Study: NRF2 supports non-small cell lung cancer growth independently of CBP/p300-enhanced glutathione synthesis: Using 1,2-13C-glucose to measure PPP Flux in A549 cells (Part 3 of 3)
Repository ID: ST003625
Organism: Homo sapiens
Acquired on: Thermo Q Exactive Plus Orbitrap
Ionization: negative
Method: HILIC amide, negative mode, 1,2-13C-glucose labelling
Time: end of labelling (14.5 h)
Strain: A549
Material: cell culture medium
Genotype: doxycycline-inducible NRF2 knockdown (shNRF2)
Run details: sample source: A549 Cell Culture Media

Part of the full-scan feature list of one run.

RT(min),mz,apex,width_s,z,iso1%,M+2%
0.13,106.040,3.3e6,1,-,-,-
0.14,161.913,8.6e6,1,-,-,-
0.14,158.938,9.2e6,2,1,2,1
0.14,134.894,6.8e6,2,-,-,-
0.14,136.891,2.3e6,1,-,-,-
0.17,106.040,1.7e7,2,1,5,-
0.17,65.013,1.5e6,1,-,-,-
0.17,60.016,6.7e6,3,-,-,-
0.18,61.987,1.0e7,3,-,-,-
0.19,109.039,2.5e6,1,1,6,-
0.19,91.029,2.2e6,1,-,-,-
0.19,145.051,1.9e6,1,1,6,-
0.19,65.013,1.9e6,1,-,-,-
0.19,107.035,1.6e6,2,-,-,-
0.19,132.056,1.5e6,1,1,7,-
0.19,130.040,1.4e6,1,-,-,-
0.20,117.927,1.6e6,8,-,-,-
0.21,69.008,1.7e6,2,-,-,-
0.22,194.905,3.9e6,41,-,-,-
0.23,60.016,1.1e7,2,-,-,-
0.23,155.001,4.6e6,4,-,-,-
0.23,60.016,1.3e7,3,-,-,-
0.23,61.987,9.2e6,1,-,-,-
0.24,69.008,1.8e6,1,-,-,-
0.25,60.016,1.2e7,1,-,-,-
0.25,61.017,4.9e6,4,-,-,-
0.26,65.013,4.1e6,1,-,-,-
0.26,60.016,1.2e7,4,-,-,-
0.26,69.008,2.1e6,2,1,3,-
0.27,61.987,1.1e7,3,-,-,-
0.28,61.017,5.1e6,7,-,-,-
0.28,146.965,4.6e6,7,-,-,-
0.28,69.008,2.3e6,1,-,-,-
0.29,61.987,1.1e7,2,-,-,-
0.30,69.008,1.6e6,2,-,-,-
0.33,61.987,9.4e6,4,-,-,-
0.33,69.008,1.5e6,3,-,-,-
0.34,106.040,3.2e6,1,-,-,-
0.37,61.987,9.4e6,2,-,-,-
0.37,119.034,1.5e6,10,-,-,-
0.38,60.016,1.1e7,1,-,-,-
0.38,65.013,5.4e6,2,1,4,-
0.38,61.987,1.0e7,5,-,-,-
0.39,61.017,4.6e6,1,-,-,-
0.40,65.013,4.4e6,2,-,-,-
0.41,60.016,1.1e7,2,1,1,-
0.42,119.034,1.4e6,4,-,-,-
0.44,61.017,4.4e6,4,-,-,-
0.47,60.016,1.1e7,1,1,1,-
0.48,61.987,8.8e6,1,-,-,-
0.48,60.016,1.1e7,3,1,1,-
0.48,61.987,1.1e7,5,-,-,-
0.48,61.017,4.9e6,4,-,-,-
0.48,119.034,1.4e6,4,-,-,-
0.51,65.013,4.8e6,8,-,-,-
0.51,60.016,9.9e6,1,-,-,-
0.53,60.016,1.2e7,2,-,-,-
0.56,60.016,1.0e7,2,-,-,-
0.57,61.987,8.5e6,2,-,-,-
0.58,60.016,1.2e7,2,-,-,-
0.58,61.017,4.8e6,3,-,-,-
0.60,60.016,1.1e7,2,-,-,-
0.61,119.034,1.6e6,6,-,-,-
0.62,60.016,1.2e7,1,-,-,-
0.62,61.987,1.1e7,2,-,-,-
0.62,61.017,5.1e6,1,-,-,-
0.62,60.016,1.2e7,1,-,-,-
0.64,61.987,9.0e6,2,-,-,-
0.65,106.040,4.7e6,1,-,-,-
0.65,60.016,9.8e6,1,-,-,-
0.66,65.013,4.2e6,2,-,-,-
0.67,60.016,1.2e7,1,-,-,-
0.68,60.016,1.1e7,2,-,-,-
0.68,146.965,5.0e6,31,-,-,-
0.69,116.927,1.4e7,44,-,-,-
0.69,60.016,1.3e7,2,-,-,-
0.69,61.987,1.1e7,2,-,-,-
0.69,155.001,5.4e6,44,-,-,-
0.69,61.017,5.2e6,3,-,-,-
0.69,65.013,3.9e6,6,-,-,-
0.69,249.976,2.2e6,139,-,-,-
0.69,119.034,1.5e6,5,1,7,40
0.69,117.927,1.4e6,32,-,-,-
0.75,61.017,5.0e6,4,-,-,-
0.75,60.016,1.2e7,1,-,-,-
0.76,106.040,1.7e6,1,-,-,-
0.77,61.987,1.1e7,5,-,-,-
0.77,65.013,4.2e6,4,-,-,-
0.79,61.987,8.5e6,1,-,-,-
0.79,60.016,1.1e7,2,-,-,-
0.81,119.034,1.4e6,4,-,-,-
0.82,90.008,2.2e6,2,1,4,-
0.83,60.016,1.1e7,2,-,-,-
0.83,61.987,9.2e6,6,-,-,-
0.83,293.179,2.2e6,3,1,14,5
0.83,132.019,1.3e6,2,1,6,-
0.84,106.040,2.9e6,1,-,-,-
0.85,60.016,1.2e7,2,1,1,-
0.85,65.013,4.0e6,4,-,-,-
0.85,265.148,8.7e6,3,1,14,4
0.85,419.067,7.3e6,3,1,20,5
0.85,61.017,4.8e6,3,-,-,-
0.85,311.169,4.2e6,3,1,18,4
0.85,325.184,3.7e6,3,1,18,5
0.85,134.893,2.6e6,4,-,-,-
0.86,93.008,1.3e6,3,1,4,5
0.86,61.987,5.9e6,1,-,-,-
0.87,209.085,4.2e6,3,1,9,4
0.87,297.153,2.0e6,3,-,-,-
0.88,60.016,1.0e7,1,-,-,-
0.88,106.040,2.4e6,1,-,-,-
0.89,65.013,3.8e6,1,-,-,-
0.90,61.017,4.3e6,1,-,-,-
0.90,135.970,3.3e6,4,1,2,5
0.90,251.096,3.0e6,3,1,12,4
0.91,473.400,4.1e6,2,1,29,7
0.91,158.911,3.1e6,97,-,-,-
0.91,160.910,2.9e6,113,-,-,-
0.91,60.016,1.2e7,3,-,-,-
0.91,695.312,2.4e6,3,1,43,9
0.91,61.017,4.9e6,4,-,-,-
0.92,119.034,1.6e6,3,-,-,-
0.93,407.247,2.8e6,3,1,29,11
0.93,165.040,7.0e6,4,1,5,8
0.93,65.013,3.7e6,4,-,-,-
0.94,61.987,6.3e6,2,-,-,-
0.94,112.984,1.4e7,2,1,2,-
0.94,205.159,6.4e6,2,1,14,-
0.95,283.264,9.5e7,3,1,20,2
0.95,313.078,1.5e7,3,-,-,-
0.95,116.927,1.1e7,2,-,-,-
0.95,91.021,4.0e6,2,-,-,-
0.95,314.078,2.6e6,4,-,-,-
0.95,315.075,2.0e6,3,1,15,5
0.95,379.252,1.8e6,3,1,22,-
0.96,447.064,2.3e6,4,1,30,20
0.96,417.251,2.2e6,3,1,22,-
0.96,281.248,1.9e6,3,-,-,-
0.96,658.517,1.9e6,3,1,34,10
0.96,371.066,1.4e6,3,1,26,22
0.97,112.984,8.7e6,1,-,-,-
0.98,255.233,1.2e8,3,1,18,1
0.98,248.973,1.0e8,139,-,-,-
0.98,239.059,4.5e7,2,1,2,11
0.98,434.266,2.8e7,4,1,27,4
0.98,374.245,2.8e7,4,1,21,-
0.98,223.028,1.4e7,2,1,3,10
0.98,60.016,1.2e7,6,-,-,-
0.98,61.987,8.6e6,5,-,-,-
0.98,168.988,6.3e6,53,1,4,-
0.98,240.058,6.1e6,2,1,11,7
0.98,269.248,4.0e6,3,1,16,-
0.98,299.026,2.5e6,3,-,-,-
0.98,630.485,2.3e6,3,1,46,10
0.98,134.893,2.2e6,8,-,-,-
0.98,224.027,1.7e6,3,1,10,7
0.98,119.034,1.4e6,5,-,-,-
0.98,116.927,1.5e7,8,-,-,-
0.98,420.250,7.6e6,4,1,25,4
0.98,297.047,5.3e6,3,-,-,-
0.98,373.045,5.0e6,3,1,28,23
0.98,61.017,4.9e6,1,-,-,-
0.98,410.221,3.1e6,3,1,24,29
0.98,241.217,2.3e6,2,1,21,-
0.98,351.221,2.1e6,3,1,19,-
0.99,227.201,8.4e6,3,1,14,2
0.99,437.240,6.9e6,4,1,26,4
0.99,91.029,3.9e6,2,1,7,-
0.99,212.979,3.3e6,112,1,7,-
0.99,106.040,2.5e6,1,-,-,-
0.99,297.243,1.6e6,4,1,21,-
1.00,117.927,1.9e6,8,-,-,-
1.01,65.013,3.3e6,2,-,-,-
1.02,225.061,6.6e6,3,1,4,7
1.03,165.040,1.4e7,3,1,5,7
1.03,299.259,1.5e6,3,1,22,-
1.03,166.039,1.4e6,3,1,9,4
1.03,60.016,9.7e6,1,-,-,-
1.05,60.016,1.1e7,1,-,-,-
1.05,134.893,1.4e6,2,-,-,-
1.05,119.034,1.3e6,1,-,-,-
1.05,124.990,9.3e6,2,1,2,4
1.06,293.176,2.0e6,3,1,18,2
1.06,119.034,1.4e6,1,-,-,-
1.07,61.987,9.3e6,2,-,-,-
1.07,60.016,1.2e7,2,-,-,-
1.07,65.013,4.5e6,2,-,-,-
1.09,61.987,1.1e7,2,-,-,-
1.10,61.987,9.2e6,1,-,-,-
1.10,65.013,3.4e6,1,-,-,-
1.10,157.122,2.9e6,3,1,8,-
1.10,119.034,1.6e6,8,-,-,-
1.12,61.987,2.1e7,3,-,-,-
1.12,209.948,5.4e6,2,1,13,13
1.12,61.017,5.0e6,1,-,-,-
1.12,65.013,3.8e6,3,-,-,-
1.12,225.926,2.1e6,3,-,-,-
1.14,161.913,2.9e6,3,-,-,-
1.14,134.893,2.3e6,5,-,-,-
1.14,61.017,4.2e6,1,-,-,-
1.14,61.987,2.0e7,1,1,0,-
1.14,60.016,1.2e7,2,-,-,-
1.14,146.965,7.4e6,7,-,-,-
1.14,130.991,3.0e6,5,-,-,-
1.15,225.007,3.4e6,2,-,-,-
1.15,306.014,1.4e6,3,-,-,-
1.16,116.927,4.8e6,3,-,-,-
1.17,129.055,6.0e6,3,1,7,-
1.21,60.016,1.2e7,3,-,-,-
1.22,106.040,3.2e6,3,1,5,-
1.22,349.251,2.0e6,3,1,21,-
1.23,65.013,3.4e6,6,-,-,-
1.24,134.894,1.3e6,2,-,-,-
1.24,60.016,1.2e7,2,1,1,-
1.24,65.013,3.9e6,1,-,-,-
1.25,173.117,1.2e7,2,1,9,-
1.25,333.091,6.3e6,2,1,17,4
1.25,192.048,4.3e6,2,1,12,4
1.25,134.893,1.5e6,11,-,-,-
1.25,171.102,1.7e6,2,1,10,-
1.25,119.034,1.7e6,3,-,-,-
1.26,242.176,1.9e6,2,1,14,-
1.26,61.987,1.2e7,5,-,-,-
1.26,65.013,3.8e6,1,-,-,-
1.27,117.927,1.3e6,9,-,-,-
1.28,217.002,2.8e6,11,1,7,-
1.28,119.034,2.0e6,2,-,-,-
1.29,60.016,1.2e7,3,-,-,-
1.29,116.927,1.1e7,40,-,-,-
1.29,61.017,5.2e6,1,-,-,-
1.31,119.034,1.7e6,6,-,-,-
1.32,61.987,1.3e7,6,-,-,-
1.32,60.016,1.3e7,6,-,-,-
1.32,155.001,5.2e6,50,-,-,-
1.32,61.017,5.1e6,3,-,-,-
1.33,65.013,3.9e6,4,-,-,-
1.35,121.028,1.3e6,9,1,8,-
1.36,65.013,2.6e6,2,-,-,-
1.36,80.915,1.6e6,3,-,-,-
1.36,78.918,1.4e6,2,-,-,-
1.39,61.987,7.7e6,1,-,-,-
1.40,65.013,3.0e6,3,-,-,-
1.42,61.017,4.8e6,6,-,-,-
1.43,61.987,9.5e6,2,-,-,-
1.47,60.016,9.7e6,1,-,-,-
1.48,65.013,3.8e6,3,-,-,-
1.48,60.016,1.2e7,5,-,-,-
1.49,61.987,1.0e7,6,-,-,-
1.50,60.016,1.1e7,1,-,-,-
1.50,61.017,4.5e6,2,-,-,-
1.51,65.013,3.2e6,2,-,-,-
1.52,61.987,7.8e6,1,-,-,-
1.53,60.016,1.1e7,1,-,-,-
1.54,65.013,3.3e6,2,-,-,-
1.55,168.988,6.1e6,59,-,-,-
1.55,106.040,1.5e6,1,-,-,-
1.56,61.987,1.1e7,3,-,-,-
1.56,65.013,3.6e6,1,-,-,-
1.56,61.017,4.9e6,3,-,-,-
1.57,60.016,1.2e7,2,-,-,-
1.58,61.987,1.1e7,1,-,-,-
1.59,106.040,1.7e6,1,1,6,-
1.60,60.016,1.1e7,3,-,-,-
1.60,61.987,1.1e7,2,-,-,-
1.62,141.016,6.1e6,114,-,-,-
1.63,61.987,1.2e7,2,-,-,-
1.63,60.016,1.2e7,3,1,1,-
1.63,61.017,4.8e6,6,-,-,-
1.63,65.013,4.1e6,1,-,-,-
1.64,90.017,1.6e6,1,-,-,-
1.66,146.965,5.1e6,47,-,-,-
1.66,60.016,1.1e7,1,1,1,-
1.66,61.987,1.0e7,1,-,-,-
1.66,119.034,1.6e6,33,-,-,-
1.68,61.017,4.2e6,2,-,-,-
1.68,65.013,3.8e6,5,-,-,-
1.70,90.018,3.0e6,5,-,-,-
1.70,60.016,1.2e7,3,-,-,-
1.72,60.016,1.1e7,2,-,-,-
1.72,61.987,1.2e7,6,-,-,-
1.77,61.017,4.5e6,2,-,-,-
1.77,106.040,2.0e6,1,-,-,-
1.78,65.013,3.2e6,2,-,-,-
1.79,60.016,1.2e7,4,1,1,-
1.79,61.987,1.1e7,5,-,-,-
1.79,61.017,4.6e6,4,-,-,-
1.81,65.013,2.9e6,1,-,-,-
1.84,158.911,2.5e6,16,-,-,-
1.84,61.017,3.9e6,1,-,-,-
1.85,61.987,9.7e6,4,-,-,-
1.86,106.040,2.3e6,1,-,-,-
1.87,65.013,4.2e6,7,-,-,-
1.87,60.016,8.6e6,2,-,-,-
1.89,106.040,1.9e6,2,-,-,-
1.89,60.016,1.0e7,7,-,-,-
1.92,116.927,1.3e7,13,-,-,-
1.92,61.017,4.4e6,5,-,-,-
1.92,134.893,1.7e6,3,-,-,-
1.92,117.927,1.5e6,35,1,7,-
1.93,61.987,7.9e6,2,-,-,-
1.93,165.018,5.7e6,5,1,8,1
1.93,121.028,1.6e6,4,-,-,-
1.96,60.016,1.0e7,2,-,-,-
1.96,61.017,4.2e6,2,-,-,-
1.97,60.016,1.1e7,2,-,-,-
1.98,61.987,8.8e6,3,-,-,-
2.01,106.040,2.3e6,1,-,-,-
2.03,61.987,8.2e6,3,-,-,-
2.04,65.013,3.5e6,7,-,-,-
2.04,61.017,3.9e6,2,-,-,-
2.06,106.040,2.7e6,1,-,-,-
2.07,60.016,1.1e7,3,1,1,-
2.08,182.929,1.9e6,2,1,12,40
2.08,209.948,1.3e6,2,1,14,13
2.08,65.013,2.7e6,2,-,-,-
2.08,106.040,2.5e6,1,-,-,-
2.09,134.893,3.8e7,10,1,0,36
2.09,135.894,4.2e6,10,1,6,31
2.12,61.987,2.1e6,1,-,-,-
2.12,208.934,9.5e6,5,-,-,-
2.12,60.016,8.4e6,2,1,1,-
2.12,210.931,3.9e6,5,-,-,-
2.12,92.927,4.1e6,7,-,-,-
2.12,116.927,3.4e6,2,-,-,-
2.12,94.924,2.8e6,6,-,-,-
2.12,144.869,1.4e6,1,-,-,-
2.13,60.016,9.7e6,2,1,1,-
2.13,65.013,2.9e6,2,-,-,-
2.16,116.927,2.6e6,1,-,-,-
2.16,158.938,2.0e6,4,-,-,-
2.16,60.016,7.8e6,2,1,2,-
2.16,106.040,1.5e6,1,-,-,-
2.17,94.924,2.3e6,1,-,-,-
2.19,65.013,2.7e6,2,-,-,-
2.20,60.016,8.4e6,2,-,-,-
2.20,132.899,2.0e6,9,-,-,-
2.20,137.891,1.4e6,3,-,-,-
2.20,194.905,6.8e6,3,-,-,-
2.20,116.927,4.2e6,3,-,-,-
2.20,61.987,3.9e6,2,-,-,-
2.20,65.013,3.4e6,2,-,-,-
2.20,182.929,2.1e6,2,1,12,44
2.20,303.013,1.4e6,10,1,9,33
2.21,60.016,9.4e6,2,-,-,-
2.21,106.040,1.8e6,1,-,-,-
2.24,60.016,1.0e7,2,-,-,-
2.24,116.927,8.0e6,6,-,-,-
2.25,60.016,9.7e6,1,-,-,-
2.26,61.987,7.3e6,2,-,-,-
2.27,106.040,3.1e6,1,-,-,-
2.28,106.040,6.2e6,1,-,-,-
2.29,65.013,4.1e6,4,1,4,-
2.30,60.016,1.1e7,2,-,-,-
2.34,61.987,9.1e6,3,-,-,-
2.36,61.017,4.0e6,2,-,-,-
2.38,60.016,1.1e7,1,-,-,-
2.40,60.016,1.1e7,2,-,-,-
2.41,134.893,4.7e6,1,-,-,-
2.41,136.890,1.5e6,1,-,-,-
2.41,61.987,8.5e6,1,-,-,-
2.42,60.016,1.1e7,2,-,-,-
2.42,61.987,1.1e7,2,-,-,-
2.42,61.017,4.3e6,2,-,-,-
2.43,186.113,2.3e6,4,1,10,-
2.45,60.016,1.2e7,4,-,-,-
2.45,119.034,1.6e6,4,-,-,-
2.45,61.987,1.1e7,1,-,-,-
2.45,61.017,4.1e6,2,-,-,-
2.47,61.987,1.1e7,1,-,-,-
2.48,65.013,4.3e6,4,-,-,-
2.48,160.910,2.2e6,66,-,-,-
2.48,119.034,1.6e6,3,-,-,-
2.49,134.893,2.4e6,3,-,-,-
2.50,61.987,1.2e7,3,-,-,-
2.50,61.017,4.8e6,3,-,-,-
2.50,158.911,2.3e6,79,-,-,-
2.51,60.016,1.1e7,2,1,1,-
2.51,61.017,4.8e6,1,-,-,-
2.51,65.013,4.4e6,4,-,-,-
2.52,61.987,1.2e7,2,-,-,-
2.53,60.016,1.1e7,1,-,-,-
2.53,119.034,1.6e6,2,-,-,-
2.54,60.016,1.1e7,1,1,1,-
2.54,61.017,4.9e6,3,-,-,-
2.55,60.016,1.2e7,1,1,1,-
2.56,61.987,1.4e7,2,-,-,-
2.57,61.987,1.4e7,1,-,-,-
2.57,119.034,1.7e6,2,-,-,-
2.60,61.987,1.4e7,3,-,-,-
2.60,65.013,4.4e6,3,-,-,-
2.60,60.016,1.1e7,1,1,1,-
2.62,61.017,4.8e6,2,-,-,-
2.64,61.987,1.5e7,2,-,-,-
2.64,119.034,2.0e6,5,-,-,-
2.65,61.987,1.5e7,2,-,-,-
2.66,61.017,5.3e6,3,-,-,-
2.66,106.040,1.3e6,1,-,-,-
2.67,61.017,5.4e6,1,-,-,-
2.68,60.016,1.4e7,5,-,-,-
2.69,61.987,1.3e7,1,1,0,-
